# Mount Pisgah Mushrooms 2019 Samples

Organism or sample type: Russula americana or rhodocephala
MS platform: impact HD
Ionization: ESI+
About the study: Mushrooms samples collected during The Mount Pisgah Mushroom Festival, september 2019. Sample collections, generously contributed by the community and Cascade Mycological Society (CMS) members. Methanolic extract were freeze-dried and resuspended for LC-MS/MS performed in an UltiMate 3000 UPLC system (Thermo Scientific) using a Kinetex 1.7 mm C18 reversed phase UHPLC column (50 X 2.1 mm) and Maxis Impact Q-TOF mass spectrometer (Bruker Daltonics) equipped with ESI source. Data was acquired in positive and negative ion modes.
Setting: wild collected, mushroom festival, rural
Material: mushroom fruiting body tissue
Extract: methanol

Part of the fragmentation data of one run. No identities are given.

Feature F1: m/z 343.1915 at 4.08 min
Peak;Mass;Relative
1;197.1137;9999
2;214.1413;8666
3;343.1918;6850
4;326.1639;4545
5;130.0249;3567
6;198.1137;2322
7;147.0934;1629
8;240.1589;1356
9;212.1264;1328
10;182.0891;1212
11;213.1324;1205
12;215.1441;1205
13;192.0460;1085
14;280.1554;1035
15;327.1670;964
16;155.0628;731
17;158.0748;684
18;144.0568;661
19;199.1177;647
20;270.0999;645
21;169.0809;588
22;252.1594;582
23;254.1405;556
24;305.1591;542
25;256.0822;534
26;173.1110;531
27;297.1838;531
28;185.1008;504

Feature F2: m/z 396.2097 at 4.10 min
Peak;Mass;Relative
1;332.1907;9999
2;350.2024;6132
3;333.1939;2282
4;351.2057;1528
5;187.1285;716
6;378.1981;700
7;215.1253;638
8;304.1948;620
9;396.2097;595
10;213.1096;467
11;307.1105;402
12;362.2030;394
13;334.1965;318
14;356.1742;309
15;308.1900;301
16;185.1124;238
17;289.0983;238
18;213.1293;234
19;197.1142;215
20;256.1559;206

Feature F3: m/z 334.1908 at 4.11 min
Peak;Mass;Relative
1;256.1550;9999
2;257.1585;1614
3;228.1582;1575
4;302.1632;1326
5;288.1829;954
6;187.1286;729
7;213.1096;448
8;185.1125;427
9;229.1618;267
10;303.1665;213
11;245.1380;200

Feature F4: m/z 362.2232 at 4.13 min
Peak;Mass;Relative
1;316.2159;9999
2;298.2046;6640
3;260.1504;2353
4;242.1385;1910
5;317.2192;1681
6;299.2082;1267
7;256.1550;1076
8;344.2122;624
9;362.2232;567
10;270.2084;478
11;232.1531;458
12;274.1667;431
13;261.1540;415
14;187.1285;373
15;274.2032;352
16;214.1416;348
17;197.1131;287
18;203.1250;287
19;213.1101;258
20;243.1415;258
21;318.2224;246
22;328.2158;237
23;230.1372;233
24;228.1583;228

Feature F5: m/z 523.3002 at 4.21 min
Peak;Mass;Relative
1;271.1168;9999
2;272.1203;4409
3;273.1307;3059
4;291.1436;633
5;274.1351;530
6;289.1282;256
7;275.1470;214

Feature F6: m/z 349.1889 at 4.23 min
Peak;Mass;Relative
1;349.1893;9999
2;254.1387;8456
3;330.1962;7748
4;302.1992;7651
5;226.1435;4807
6;208.0782;4572
7;286.1665;4379
8;197.1145;3750
9;284.1871;3545
10;331.1998;2820
11;180.0809;2746
12;255.1416;2536
13;201.1086;2480
14;228.1218;2342
15;210.1099;1988
16;312.1862;1910
17;227.1488;1903
18;303.2027;1898
19;272.1881;1833
20;173.1116;1771
21;187.1282;1307
22;246.1336;1283
23;198.1122;1278
24;211.0783;1229
25;213.1095;1222
26;274.1673;1205
27;287.1691;1177
28;214.1395;1131

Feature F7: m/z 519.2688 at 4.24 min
Peak;Mass;Relative
1;271.1169;9999
2;289.1283;2099
3;272.1205;1919
4;290.1317;380
5;273.1253;234

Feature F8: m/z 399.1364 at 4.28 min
Peak;Mass;Relative
1;187.0555;9999
2;157.0425;9418
3;129.0450;8998
4;173.0387;6972
5;231.0487;6244
6;385.2403;3798
7;185.0397;3127
8;197.1140;1587
9;268.1914;1235
10;130.0483;1212
11;158.0462;1115
12;213.0367;1069
13;188.0590;1037
14;214.1415;990
15;174.0417;861
16;128.0365;804
17;172.0306;796
18;232.0517;724
19;203.1248;723
20;159.0216;575
21;332.1906;574
22;368.1750;560
23;131.0600;464
24;186.0423;444
25;143.0250;423
26;350.2030;416
27;213.1341;414
28;212.1261;376

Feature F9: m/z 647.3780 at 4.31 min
Peak;Mass;Relative
1;335.1731;9999
2;333.1937;7563
3;335.2081;6113
4;351.2051;4917
5;336.1744;2771
6;334.1947;2243
7;628.3743;2203
8;647.3824;1701
9;398.1890;1496
10;338.1655;1417
11;317.1244;1396
12;343.1912;1388
13;368.1786;1329
14;316.1777;1276
15;413.2191;1250
16;351.1708;1241
17;400.2043;1231
18;404.2142;1215
19;324.1952;1151
20;251.1475;1066
21;342.1575;1063
22;645.3554;1037
23;352.2049;1030
24;397.2057;1006
25;322.1768;1001
26;629.3797;977
27;645.3911;977
28;314.1629;971

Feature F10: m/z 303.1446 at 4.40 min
Peak;Mass;Relative
1;256.1550;9999
2;303.1442;4047
3;257.1589;2724
4;286.1669;2646
5;274.1663;1173
6;136.0512;972
7;258.1690;963
8;152.0478;870
9;185.1125;864
10;228.1582;817
11;187.1276;799
12;197.1121;705
13;258.1327;622
14;287.1688;584
15;257.1282;552
16;246.1333;514
17;213.1104;506
18;198.1130;475
19;119.0598;471
20;173.1100;468
21;157.0783;456
22;271.1426;456
23;107.0582;431
24;131.0610;392
25;213.1281;363
26;145.0779;356
27;255.1432;356
28;171.0950;335

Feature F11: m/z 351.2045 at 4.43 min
Peak;Mass;Relative
1;351.2048;9999
2;211.0759;1640
3;245.0532;262
4;173.1124;235
5;227.0428;226
6;239.0744;186
7;263.0641;167
8;201.1086;145
9;209.0302;136
10;334.2240;135
11;212.0804;119
12;105.0436;114
13;133.0765;106
14;320.2119;105
15;145.0795;91
16;246.0566;87
17;286.2052;84
18;147.0948;83
19;175.1271;79
20;308.2022;78
21;107.0603;78
22;256.1579;75
23;191.0182;75
24;212.1158;72
25;161.1098;71
26;187.1285;69
27;228.0439;68
28;197.1124;66

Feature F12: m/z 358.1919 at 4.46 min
Peak;Mass;Relative
1;286.1309;9999
2;287.1346;1559
3;230.0648;1200
4;258.1343;1090
5;358.1922;1025
6;202.0679;1024
7;157.0665;280
8;288.1414;266

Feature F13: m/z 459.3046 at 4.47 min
Peak;Mass;Relative
1;215.1253;9999
2;316.2157;9965
3;284.1874;6264
4;429.2705;4675
5;298.2036;4104
6;197.1129;3398
7;397.2409;3164
8;457.2046;3059
9;145.0414;2995
10;268.1924;2954
11;187.1295;2106
12;430.2719;1996
13;317.2211;1899
14;314.1999;1786
15;285.1930;1643
16;385.2036;1593
17;159.0943;1440
18;225.1103;1435
19;213.1085;1405
20;428.2473;1400
21;284.1518;1359
22;337.1718;1333
23;344.2079;1313
24;213.1357;1240
25;173.0757;1227
26;300.1875;1174
27;282.2086;1156
28;201.1095;1130

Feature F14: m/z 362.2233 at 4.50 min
Peak;Mass;Relative
1;284.1878;9999
2;316.2156;2859
3;285.1914;1853
4;298.2047;1418
5;330.1960;842
6;187.1284;728
7;284.1524;637
8;213.1099;626
9;242.1375;513
10;256.1917;488
11;317.2184;487
12;312.1471;461
13;228.1217;387
14;185.1127;368
15;201.1085;356
16;256.1555;344
17;231.1210;328
18;173.1112;282
19;203.1243;262
20;344.2122;247
21;260.1495;245
22;319.1777;237
23;362.2207;227
24;299.2076;227
25;286.1989;226
26;314.2010;208
27;197.1141;204
28;214.1109;202

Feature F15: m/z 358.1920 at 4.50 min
Peak;Mass;Relative
1;284.1885;9999
2;286.1306;6235
3;356.1749;3239
4;316.2139;3171
5;358.1904;2549
6;284.1501;1841
7;298.2056;1759
8;314.1987;1583
9;258.1353;1533
10;312.1844;1463
11;319.1752;1273
12;228.1208;1124
13;268.1554;1075
14;199.0923;1061
15;230.1376;987
16;173.1112;984
17;187.1281;969
18;287.1329;951
19;201.1078;917
20;185.1123;872
21;312.1486;845
22;310.1676;828
23;256.1171;809
24;230.0654;807
25;326.1987;765
26;330.1965;754
27;202.0653;752
28;256.1534;752

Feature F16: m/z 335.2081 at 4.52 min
Peak;Mass;Relative
1;335.2089;9999
2;152.0480;3789
3;302.1631;2805
4;256.1548;1915
5;288.1823;1546
6;333.1930;1195
7;166.1018;849
8;173.1102;845
9;290.1989;814
10;284.1514;791
11;123.0926;740
12;231.1213;734
13;303.1573;676
14;180.0447;644
15;213.1097;550
16;260.1511;507
17;201.1082;498
18;123.0542;471
19;185.1119;431
20;272.1498;426
21;145.0790;422
22;147.0944;421
23;124.0492;412
24;187.1286;404
25;159.0952;393
26;96.0165;389
27;242.1371;387
28;257.1599;377

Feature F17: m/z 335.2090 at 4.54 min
Peak;Mass;Relative
1;335.2083;9999
2;260.1495;4160
3;173.1115;1627
4;290.1980;1263
5;333.1904;1117
6;273.1289;1066
7;201.1083;979
8;261.1502;970
9;166.1022;793
10;288.2183;786
11;307.1098;780
12;256.1555;737
13;131.0619;735
14;303.1458;697
15;316.2199;642
16;248.1475;640
17;288.1830;637
18;182.0982;627
19;217.1047;625
20;123.0900;623
21;284.1524;623
22;302.1617;621
23;272.1876;591
24;245.1000;589
25;184.0764;545
26;325.1213;538
27;232.1519;534
28;145.0788;523

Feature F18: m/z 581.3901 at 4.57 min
Peak;Mass;Relative
1;183.1292;9999
2;211.1264;6127
3;328.2119;5009
4;254.1599;2473
5;231.1538;1819
6;351.2186;1306
7;184.1323;1243
8;70.0333;1098
9;329.2160;967
10;212.1297;895
11;126.0294;852
12;236.1485;826
13;86.0665;519
14;335.2081;489
15;255.1635;474
16;208.1515;435
17;232.1566;289
18;352.2209;287
19;274.1669;209

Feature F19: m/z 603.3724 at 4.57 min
Peak;Mass;Relative
1;603.3726;9999
2;504.3013;4604
3;505.3047;1421
4;391.2129;1163
5;458.2930;704
6;350.1956;660
7;376.1768;433
8;475.2493;366
9;251.1218;343
10;392.2141;256
11;506.3057;217
12;351.1981;196
13;263.0856;180
14;486.2893;177
15;305.1599;174
16;354.1956;173
17;459.2976;169
18;601.3466;157
19;600.3550;113
20;294.1569;113
21;311.1852;109
22;377.1802;104

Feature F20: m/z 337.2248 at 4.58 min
Peak;Mass;Relative
1;335.2094;9999
2;337.2244;2182
3;201.1091;561
4;173.1112;463
5;195.0789;389
6;95.0563;335
7;274.1671;333
8;290.1996;324
9;242.1390;320
10;185.1131;300
11;123.0909;299
12;119.0585;298
13;272.1487;294
14;317.2071;284
15;294.2314;279
16;133.0766;272
17;178.0663;268
18;121.0768;263
19;159.0934;258
20;202.1115;242
21;109.0750;240
22;187.1292;240
23;272.1866;240
24;303.1478;227
25;320.1551;224
26;257.1557;206
27;131.0589;205

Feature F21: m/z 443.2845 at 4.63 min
Peak;Mass;Relative
1;425.2736;9999
2;282.2089;4106
3;426.2775;2605
4;197.1133;2086
5;283.2113;952
6;214.1415;886
7;226.1419;680
8;198.1132;577
9;213.1326;556
10;427.2815;516
11;415.2534;355
12;212.1259;354
13;239.1502;286
14;147.0928;261
15;328.2178;260
16;240.1596;254
17;284.2225;252
18;409.1654;247
19;132.0763;201

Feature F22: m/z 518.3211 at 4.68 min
Peak;Mass;Relative
1;184.0534;9999
2;104.0793;2512
3;518.3212;1437
4;500.2928;814
5;185.0560;673
6;124.9745;637
7;86.0665;532
8;233.1377;318
9;258.0960;303
10;337.2617;271
11;335.2486;260
12;501.2943;255
13;203.1249;231
14;197.1134;229

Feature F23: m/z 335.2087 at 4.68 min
Peak;Mass;Relative
1;152.0479;9999
2;302.1632;6318
3;180.0453;2428
4;284.1522;2090
5;335.2105;1726
6;303.1669;1553
7;153.0518;1473
8;256.1550;1265
9;274.1690;962
10;288.1451;837
11;333.1972;782
12;166.0644;746
13;208.0774;717
14;173.1112;655
15;123.0541;638
16;213.1118;564
17;95.0578;538
18;242.1366;534
19;201.1077;518
20;163.0904;496
21;105.0420;458
22;109.0729;456
23;135.0932;439
24;93.0410;416
25;159.0939;414
26;185.1107;410
27;228.1576;406
28;124.0523;405

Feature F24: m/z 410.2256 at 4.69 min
Peak;Mass;Relative
1;332.1906;9999
2;333.1943;2206
3;378.1997;1689
4;348.1870;1027
5;187.1285;968
6;364.2173;951
7;201.1087;893
8;213.1096;752
9;173.1124;602
10;344.1526;489
11;304.1952;478
12;330.1738;466
13;197.1133;447
14;360.1873;445
15;379.2000;401
16;228.1213;383
17;376.1826;356
18;212.1247;355
19;203.1243;350
20;350.2016;335
21;226.1423;333
22;185.1148;308
23;219.1188;304
24;131.0616;295
25;358.1690;272
26;228.0851;267
27;175.1275;265
28;349.1898;260

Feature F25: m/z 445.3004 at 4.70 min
Peak;Mass;Relative
1;427.2892;9999
2;428.2923;3164
3;197.1137;2907
4;268.1920;2724
5;214.1410;1457
6;415.2523;974
7;198.1135;719
8;269.1953;646
9;213.1337;521
10;381.2825;499
11;298.1683;495
12;226.1423;483
13;429.2953;459
14;147.0932;357
15;212.1259;347
16;282.2081;338
17;215.1445;248

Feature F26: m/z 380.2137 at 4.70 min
Peak;Mass;Relative
1;362.2021;9999
2;197.1133;3918
3;363.2061;2307
4;332.1903;868
5;198.1138;810
6;226.1419;810
7;201.1089;792
8;214.1410;746
9;213.1324;585
10;292.1213;564
11;282.1722;518
12;271.1442;410
13;306.1361;400
14;299.2083;386
15;187.1282;365
16;185.1102;340
17;316.2014;326
18;182.0870;305
19;364.2083;297
20;215.1251;294
21;147.0937;267
22;227.1479;261
23;380.2142;261
24;228.0848;251
25;333.1913;249
26;212.1252;247
27;300.2116;246
28;131.0241;234

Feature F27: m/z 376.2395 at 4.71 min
Peak;Mass;Relative
1;298.2044;9999
2;362.2026;2464
3;299.2083;2070
4;242.1386;1686
5;330.2332;1444
6;332.1913;1277
7;330.1744;1233
8;197.1126;929
9;344.2123;921
10;187.1287;753
11;201.1085;751
12;230.1384;711
13;213.1097;572
14;282.1718;554
15;228.1220;541
16;214.1409;457
17;185.1134;454
18;324.1855;434
19;213.1334;402
20;240.1220;386
21;331.2343;371
22;243.1409;354
23;270.2069;332
24;226.1418;322
25;344.1790;297
26;331.1770;275
27;173.1141;271
28;229.1282;271

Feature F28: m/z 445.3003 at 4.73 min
Peak;Mass;Relative
1;427.2892;9999
2;197.1136;5048
3;415.2516;4682
4;428.2922;3098
5;268.1926;2978
6;214.1423;2693
7;282.2083;2046
8;198.1139;1506
9;425.2739;1426
10;213.1347;1407
11;298.2058;1341
12;212.1250;1258
13;443.2715;1241
14;314.2018;1178
15;300.2195;1080
16;130.0403;1022
17;298.1687;1010
18;201.1080;982
19;226.1401;942
20;328.2145;923
21;215.1482;859
22;390.2389;837
23;426.2770;755
24;256.1539;695
25;416.2596;671
26;256.1164;638
27;296.1903;635
28;283.2127;632

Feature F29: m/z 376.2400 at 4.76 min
Peak;Mass;Relative
1;332.1904;9999
2;298.2040;8383
3;187.1301;2479
4;299.2067;2455
5;333.1941;2308
6;242.1380;1972
7;213.1106;1675
8;330.2324;1627
9;330.1772;1482
10;173.1112;1431
11;314.2000;1393
12;228.1197;1339
13;344.2108;1274
14;185.1120;1252
15;304.1936;1244
16;342.1990;1203
17;230.1383;1080
18;244.1174;1066
19;201.1090;1015
20;254.1022;988
21;212.0909;941
22;306.1356;914
23;197.1134;901
24;296.1843;882
25;229.1278;876
26;145.0785;863
27;328.2189;831
28;214.1397;823

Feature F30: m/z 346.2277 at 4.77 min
Peak;Mass;Relative
1;328.2166;9999
2;197.1136;3337
3;329.2195;1727
4;214.1412;909
5;198.1126;881
6;213.1333;604
7;272.1512;599
8;282.2086;458
9;215.1264;405
10;258.1348;379
11;298.2043;367
12;226.1428;362
13;243.1102;296
14;240.1582;290
15;182.0888;265
16;199.1245;258
17;147.0932;247
18;346.2291;226
19;330.2232;205

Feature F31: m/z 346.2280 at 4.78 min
Peak;Mass;Relative
1;328.2168;9999
2;197.1136;4101
3;298.2049;3523
4;329.2196;1802
5;242.1381;1372
6;214.1414;1367
7;198.1131;1087
8;299.2076;851
9;187.1285;848
10;272.1509;841
11;344.2085;757
12;213.1330;654
13;185.1111;641
14;213.1101;594
15;282.2079;531
16;182.0890;511
17;215.1264;504
18;258.1326;490
19;173.1115;487
20;226.1422;448
21;256.1544;416
22;240.1586;383
23;346.2291;373
24;145.0764;360
25;298.1678;343
26;147.0939;337
27;194.0982;332
28;131.0601;330

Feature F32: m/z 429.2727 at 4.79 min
Peak;Mass;Relative
1;215.1255;9999
2;187.1287;2340
3;145.0416;2114
4;216.1293;1554
5;159.0583;1355
6;131.0608;1089
7;145.0781;901
8;429.2714;756
9;131.0244;740
10;197.1139;657
11;213.1098;637
12;173.0750;575
13;173.1122;466
14;159.0945;439
15;330.1753;420
16;411.2607;358
17;286.2043;341
18;188.1319;336
19;119.0232;332
20;331.1773;290
21;133.0404;283
22;227.1263;272
23;155.0633;261
24;157.0790;261
25;171.0969;257
26;95.0562;241
27;117.0437;216
28;143.0614;214

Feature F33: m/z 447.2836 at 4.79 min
Peak;Mass;Relative
1;215.1257;9999
2;415.2526;4660
3;187.1291;2464
4;145.0417;2029
5;216.1294;1799
6;197.1136;1446
7;416.2563;1424
8;145.0777;1048
9;159.0584;999
10;131.0608;914
11;282.2084;900
12;131.0243;785
13;159.0941;584
14;198.1145;536
15;214.1423;525
16;298.1681;507
17;429.2718;471
18;328.2182;429
19;173.1114;365
20;447.2770;363
21;173.0762;361
22;213.1096;349
23;147.0940;346
24;227.1259;336
25;95.0574;331
26;189.1074;330
27;133.0751;317
28;146.0444;314

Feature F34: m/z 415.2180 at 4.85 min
Peak;Mass;Relative
1;371.2026;9999
2;298.2053;5693
3;387.2559;4711
4;299.2070;2529
5;228.1606;2510
6;270.2086;2380
7;343.2083;2186
8;98.9548;1993
9;372.2074;1979
10;214.1424;1887
11;298.1671;1853
12;242.1382;1814
13;187.1271;1766
14;300.2176;1752
15;198.1129;1611
16;173.1129;1587
17;413.2369;1466
18;261.2060;1369
19;197.1144;1365
20;154.9897;1326
21;399.2588;1311
22;353.1932;1238
23;338.2026;1233
24;121.0743;1214
25;109.0732;1210
26;188.0504;1205
27;212.1284;1175
28;95.0576;1093

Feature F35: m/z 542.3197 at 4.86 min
Peak;Mass;Relative
1;483.2441;9999
2;104.0793;3264
3;484.2479;2761
4;146.9583;2118
5;542.3188;1518
6;337.2636;1227
7;86.0663;486
8;184.0539;478
9;485.2508;440
10;338.2683;282
11;439.2164;258
12;105.0821;227

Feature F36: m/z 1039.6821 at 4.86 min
Peak;Mass;Relative
1;520.3370;9999
2;521.3410;2839
3;184.0534;2213
4;104.0795;1260
5;1039.6807;1035
6;542.3198;626
7;502.3261;565
8;522.3428;531
9;483.2442;251

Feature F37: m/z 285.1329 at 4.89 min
Peak;Mass;Relative
1;159.0942;9999
2;285.1329;8544
3;173.1116;7406
4;131.0612;5375
5;117.0439;3618
6;185.1116;3547
7;155.0641;3225
8;143.0623;2993
9;245.1031;2956
10;169.0786;2612
11;183.0960;2336
12;197.1124;2261
13;187.1255;2076
14;211.1296;1806
15;157.0767;1698
16;133.0772;1688
17;201.1055;1680
18;225.1470;1622
19;267.1957;1461
20;171.0952;1423
21;105.0433;1362
22;199.1292;1324
23;147.0565;1310
24;141.0475;1244
25;81.0397;1225
26;95.0581;1187
27;145.0777;1183
28;174.1139;1164

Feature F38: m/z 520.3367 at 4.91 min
Peak;Mass;Relative
1;184.0536;9999
2;104.0792;2210
3;520.3370;1373
4;185.0568;731
5;271.1166;644
6;124.9738;523
7;502.3257;446
8;233.1354;363
9;518.2914;352
10;86.0673;338
11;258.0971;333
12;337.2629;316
13;231.1184;247
14;499.2992;217
15;362.2015;215
16;330.1748;206

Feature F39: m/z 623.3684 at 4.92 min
Peak;Mass;Relative
1;540.0028;9999
2;333.1931;3848
3;477.9845;3504
4;558.0149;3008
5;546.3220;2616
6;314.1629;2399
7;475.9897;1948
8;393.9626;1678
9;455.9823;1533
10;415.9676;1512
11;315.1805;1490
12;528.3079;1412
13;591.3410;1405
14;462.2959;1380
15;331.9442;1255
16;547.3226;1208
17;342.1595;1207
18;413.9705;1166
19;574.3124;1080
20;359.1855;1054
21;228.1227;1001
22;357.1719;993
23;592.3497;870
24;621.3036;852
25;529.3141;838
26;541.0046;798
27;621.4096;769
28;313.1550;760

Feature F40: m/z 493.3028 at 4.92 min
Peak;Mass;Relative
1;475.2910;9999
2;476.2949;3305
3;197.1140;2744
4;316.1961;2064
5;463.3109;920
6;230.1372;783
7;231.1221;751
8;245.1013;743
9;477.2979;721
10;286.2033;696
11;198.1138;681
12;184.0538;671
13;173.1116;654
14;429.2858;641
15;201.1093;637
16;214.1402;628
17;213.1338;619
18;217.1049;613
19;304.2131;606
20;446.2643;586
21;212.1260;576
22;317.1987;563
23;227.0895;560
24;203.1244;531
25;189.1082;476
26;147.0938;440
27;449.3332;439
28;229.1056;366

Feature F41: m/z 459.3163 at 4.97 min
Peak;Mass;Relative
1;441.3057;9999
2;442.3093;3125
3;197.1133;2844
4;282.2090;2641
5;214.1410;1109
6;198.1137;661
7;283.2109;637
8;213.1330;604
9;443.3112;562
10;395.2979;442
11;226.1428;428
12;212.1247;342
13;147.0934;300
14;457.2653;289
15;328.2171;276
16;240.1586;259
17;396.3027;224
18;239.1508;200

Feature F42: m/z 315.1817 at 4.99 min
Peak;Mass;Relative
1;173.1115;9999
2;270.1344;9252
3;201.1091;7387
4;272.1516;6347
5;171.0952;4633
6;315.1798;3571
7;244.1520;3098
8;199.0948;2954
9;199.1282;2452
10;271.1381;1850
11;105.0423;1760
12;197.1138;1750
13;198.1094;1680
14;131.0618;1675
15;159.0939;1470
16;226.1439;1444
17;242.1380;1415
18;183.0965;1404
19;214.1418;1379
20;149.0739;1318
21;143.0630;1313
22;228.0881;1274
23;133.0767;1213
24;135.0918;1128
25;157.0781;1108
26;147.0591;1073
27;187.1230;1063
28;119.0592;1033

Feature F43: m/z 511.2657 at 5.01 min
Peak;Mass;Relative
1;231.1210;9999
2;203.1234;9152
3;217.1050;7908
4;201.1095;6853
5;261.1313;6524
6;245.1022;6113
7;509.2828;5609
8;185.1131;5270
9;509.3162;4547
10;229.1056;4384
11;214.1410;3798
12;173.1103;3723
13;161.1104;3518
14;175.1272;3234
15;147.0575;2982
16;105.0420;2879
17;232.1253;2772
18;230.1348;2601
19;249.1318;2536
20;203.0874;2503
21;199.0918;2498
22;175.0539;2482
23;189.1088;2316
24;479.2833;2192
25;159.0963;2176
26;494.2892;2143
27;492.3072;1897
28;183.0970;1891

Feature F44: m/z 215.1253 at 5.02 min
Peak;Mass;Relative
1;131.0609;9999
2;145.0413;9716
3;215.1251;7558
4;145.0779;5820
5;187.1288;5805
6;157.0787;5034
7;143.0614;4733
8;91.0252;4126
9;129.0452;4004
10;159.0585;3708
11;159.0944;3603
12;130.0523;3430
13;131.0239;3271
14;115.0282;3029
15;117.0432;2539
16;167.0638;2280
17;105.0423;2059
18;158.0846;1994
19;155.0629;1963
20;116.0358;1849
21;142.0543;1833
22;172.1034;1822
23;171.0969;1758
24;182.0898;1623
25;144.0687;1467
26;119.0590;1367
27;156.0708;1367
28;128.0367;1286

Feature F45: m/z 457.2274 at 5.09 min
Peak;Mass;Relative
1;457.2279;9999
2;337.2625;6645
3;194.9839;4375
4;214.1402;2378
5;377.2558;1621
6;197.1133;1609
7;215.1487;1533
8;338.2654;1500
9;439.2183;1489
10;455.2812;1373
11;298.2030;1366
12;120.9403;1293
13;441.3006;995
14;200.1236;981
15;455.2436;893
16;296.1888;861
17;109.0743;804
18;121.0751;759
19;187.1285;746
20;201.1120;698
21;81.0395;638
22;173.1128;631
23;147.0932;629
24;328.2192;629
25;282.2061;622
26;93.0415;620
27;161.1111;605
28;299.2087;603

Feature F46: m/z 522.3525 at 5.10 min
Peak;Mass;Relative
1;184.0535;9999
2;104.0795;2315
3;522.3535;1876
4;185.0563;575
5;124.9748;519
6;504.3419;468
7;86.0665;461
8;339.2792;338
9;258.0959;251

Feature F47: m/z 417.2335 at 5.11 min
Peak;Mass;Relative
1;328.2169;9999
2;329.2209;2217
3;197.1138;1954
4;154.9879;1582
5;214.1412;926
6;98.9554;806
7;282.2093;774
8;415.2479;531
9;213.1331;517
10;272.1515;478
11;215.1265;467
12;298.2062;403
13;257.1264;378
14;226.1426;370
15;198.1138;341
16;330.2259;334
17;123.0915;307
18;109.0731;306
19;187.1281;296
20;95.0567;282
21;173.1110;276
22;263.2236;271
23;243.1111;270
24;300.2209;270
25;314.1963;269
26;147.0942;265
27;119.0594;261
28;258.1335;251

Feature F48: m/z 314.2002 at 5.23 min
Peak;Mass;Relative
1;314.2004;9999
2;197.1136;5590
3;214.1407;2229
4;198.1120;1494
5;244.1170;992
6;258.1343;950
7;213.1326;886
8;226.1420;846
9;268.1911;794
10;182.0873;688
11;215.1252;595
12;147.0939;509
13;185.1012;495
14;212.1272;429
15;158.0746;412
16;243.1085;407
17;254.1753;406
18;199.1196;397
19;180.0818;363
20;194.0967;334
21;284.1535;332
22;299.1758;328
23;259.1410;327
24;170.0754;313
25;230.0996;303
26;119.0600;300
27;272.1511;300
28;144.0584;292

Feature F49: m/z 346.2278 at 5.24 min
Peak;Mass;Relative
1;314.1996;9999
2;197.1135;3962
3;315.2029;1891
4;214.1419;1293
5;198.1122;922
6;298.2041;887
7;244.1162;751
8;288.1831;668
9;268.1932;624
10;213.1335;597
11;258.1338;514
12;194.0979;501
13;344.2120;491
14;147.0930;454
15;215.1259;424
16;226.1435;407
17;316.2109;391
18;326.2021;310
19;107.0568;302
20;182.0900;285
21;158.0755;281
22;187.1263;273
23;243.1089;266
24;199.1231;263
25;300.1824;258
26;157.0778;253
27;230.1381;244
28;254.1761;240

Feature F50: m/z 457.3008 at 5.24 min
Peak;Mass;Relative
1;425.2738;9999
2;282.2083;3647
3;426.2774;3003
4;197.1136;1974
5;298.2044;1431
6;283.2119;1195
7;214.1407;806
8;441.3055;787
9;300.2202;707
10;213.1332;683
11;198.1133;534
12;427.2781;504
13;226.1427;481
14;212.1266;385
15;299.2065;372
16;147.0936;270
17;192.0662;221

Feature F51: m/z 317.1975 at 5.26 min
Peak;Mass;Relative
1;317.1967;9999
2;185.1148;1929
3;121.0745;1860
4;133.0771;1860
5;105.0416;1806
6;255.1922;1601
7;187.1286;1533
8;119.0590;1481
9;272.1498;1465
10;171.0967;1443
11;199.0899;1245
12;197.1100;1230
13;147.0561;1185
14;123.0915;1177
15;214.1392;1161
16;147.0910;1108
17;240.1737;1093
18;175.1263;1025
19;159.0983;1010
20;203.1273;995
21;300.2177;956
22;131.0598;934
23;107.0574;918
24;123.0529;896
25;149.0725;896
26;271.1491;889
27;93.0401;881
28;213.1106;881
